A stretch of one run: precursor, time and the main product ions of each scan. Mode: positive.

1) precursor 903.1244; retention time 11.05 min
            ProductMz    Relative intensity
              117.091                     7
              157.122                     7
              447.284                    12
              505.342                     7
              795.557                     7
              853.597                     7
              899.615                     8
              900.514                     9
              900.844                     8
              901.615                    42
              903.125                   999

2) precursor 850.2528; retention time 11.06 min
            ProductMz    Relative intensity
              223.064                   220
              225.041                    89
              239.094                    69
              267.000                    77
              281.051                   142
              285.012                   207
              297.082                   112
              299.063                   296
              341.019                   149
              355.070                   999
              356.072                   409
              357.071                   221
              359.028                   299
              360.032                    99
              371.102                   409
              372.106                   131
              373.091                   109
              415.038                    73
              429.088                   260
              430.089                   158
              431.089                    78
              445.122                    87

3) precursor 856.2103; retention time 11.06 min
            ProductMz    Relative intensity
              223.067                   122
              226.045                    43
              281.053                    44
              283.048                    39
              285.011                    88
              299.061                    50
              300.061                    86
              301.069                    53
              343.024                    52
              355.075                   193
              356.071                   135
              357.070                   273
              358.068                   124
              359.065                    63
              361.025                    49
              371.109                    63
              372.103                    75
              429.090                    48
              430.086                    48
              431.089                    59
              447.120                    55
              856.209                   999

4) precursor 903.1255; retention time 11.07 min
            ProductMz    Relative intensity
              157.122                     6
              447.290                     6
              505.346                     7
              506.339                     6
              679.454                     6
              795.547                     6
              899.602                     8
              899.990                     6
              900.297                     9
              900.616                     7
              901.613                    37
              903.125                   999

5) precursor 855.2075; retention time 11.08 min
            ProductMz    Relative intensity
              149.043                    71
              223.068                   166
              224.066                    73
              281.054                   109
              285.008                   147
              299.063                   131
              300.064                   150
              301.059                    90
              355.070                   378
              356.071                   248
              357.068                   388
              358.069                    92
              359.032                    89
              359.071                    75
              360.032                   119
              371.100                   170
              373.098                   157
              429.090                   128
              430.087                    75
              445.124                    78
              447.113                    71
              855.209                   999

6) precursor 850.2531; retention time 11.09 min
            ProductMz    Relative intensity
              167.056                    65
              223.064                   225
              266.996                    89
              281.052                   177
              282.051                    84
              285.010                   204
              286.011                    59
              299.064                   320
              300.062                    66
              301.055                    71
              341.018                    98
              355.070                   999
              356.072                   526
              357.070                   198
              358.067                    85
              359.030                   198
              361.033                    82
              371.102                   452
              372.105                   129
              429.088                   213
              430.091                   113
              445.119                    97

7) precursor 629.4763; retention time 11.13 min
            ProductMz    Relative intensity
              123.041                    61
              317.173                   999
              318.175                   127
              345.203                    43
              347.219                    66
              627.455                    81
              627.525                    41
              629.475                   369

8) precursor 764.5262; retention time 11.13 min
            ProductMz    Relative intensity
              137.056                    22
              167.068                    17
              179.072                    25
              183.098                    18
              197.079                    21
              271.119                    26
              761.557                    60
              764.525                   999

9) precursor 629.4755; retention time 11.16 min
            ProductMz    Relative intensity
              123.042                    51
              137.056                    50
              223.094                    54
              317.174                   999
              318.176                   177
              319.182                    43
              347.218                    91
              627.299                    42
              627.448                   107
              627.534                    77
              629.475                   399

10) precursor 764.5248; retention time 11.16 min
            ProductMz    Relative intensity
              167.074                    24
              181.086                    22
              295.151                    21
              349.199                    20
              461.290                    20
              485.358                    24
              496.346                    28
              760.992                    22
              761.528                    35
              762.536                    35
              764.525                   999

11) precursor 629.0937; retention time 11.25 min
            ProductMz    Relative intensity
              317.173                   399
              318.177                    66
              345.202                    21
              347.218                    20
              627.459                    20
              629.095                   999

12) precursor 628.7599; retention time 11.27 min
            ProductMz    Relative intensity
              123.043                    13
              317.174                   272
              318.177                    54
              347.223                    14
              447.294                    14
              467.305                    11
              628.760                   999

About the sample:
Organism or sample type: Homo sapiens
MS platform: maXis
Study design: Untargeted metabolomics of human fecal and plasma samples, a subset of two larger datasets, matched between the two sample types.
Preparation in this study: C18 reversed-phase UPLC coupled to a Bruker Daltonics maXis Impact QTOF mass spectrometer for untargeted metabolomics.
Method: C18 RP-UPLC, Bruker maXis Impact
Study: ONR Fecal match - ONR Plasma match
